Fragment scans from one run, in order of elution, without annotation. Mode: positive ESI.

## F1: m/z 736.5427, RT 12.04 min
57.0707;125,74.0971;999,155.8575;39,357.1481;104,439.2001;41,
495.2664;96

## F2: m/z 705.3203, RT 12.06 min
303.3293;41,357.1470;942,371.1626;999,398.1750;52,412.1880;59,
414.4483;25,571.5844;20,638.3762;25,705.3201;153

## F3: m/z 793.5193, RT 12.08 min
57.0341;31,57.0706;31,74.0971;344,75.0571;29,118.1476;30,
275.8553;28,290.3627;26,303.3141;65,303.3484;31,335.1651;999,
376.1907;117,566.3943;29

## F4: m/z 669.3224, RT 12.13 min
74.0971;66,87.9308;40,187.8898;41,216.7826;39,303.3344;80,
357.1467;999,358.1469;65,374.3318;37

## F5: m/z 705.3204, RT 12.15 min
74.0968;36,217.1000;96,217.1256;38,303.3196;38,357.1469;982,
357.1983;24,371.1626;999,398.1741;45,412.1891;50,705.3282;112

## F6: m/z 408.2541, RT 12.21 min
57.0707;120,74.0970;999,89.0603;50,99.8504;49,249.1302;55,
335.1662;267,344.6560;45

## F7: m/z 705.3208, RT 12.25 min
74.0970;40,303.3109;37,357.1465;862,371.1626;999,389.7073;30,
398.1737;46,412.1904;61,705.3207;176

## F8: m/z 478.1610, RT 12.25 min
74.0970;124,100.9910;44,106.9637;46,129.9883;51,217.8366;153,
217.8624;92,303.3335;69,371.1625;999,396.1313;44,408.5028;42,
412.1921;61

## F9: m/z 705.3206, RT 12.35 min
74.0971;44,216.8382;197,303.3040;42,303.3404;65,357.1469;925,
371.1624;999,371.2161;45,398.1764;40,412.1881;70,705.3294;220

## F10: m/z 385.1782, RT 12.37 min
60.0373;53,68.0505;49,174.0770;58,221.2807;103,239.8858;64,
379.6723;71,385.1833;999

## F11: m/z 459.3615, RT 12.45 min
74.0971;999,83.9800;44,170.0204;50,217.1068;261,217.1330;104,
303.3318;86,359.3947;57

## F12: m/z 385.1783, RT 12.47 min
216.8633;151,216.8905;202,303.3162;54,385.1806;999

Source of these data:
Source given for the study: environmental samples
MS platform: Q Exactive HF
Preparation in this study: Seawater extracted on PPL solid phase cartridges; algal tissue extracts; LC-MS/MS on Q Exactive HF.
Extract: PPL solid phase extraction
Setting: kelp forest site 2
Material: seawater dissolved organic matter
Water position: Mid_water
Title: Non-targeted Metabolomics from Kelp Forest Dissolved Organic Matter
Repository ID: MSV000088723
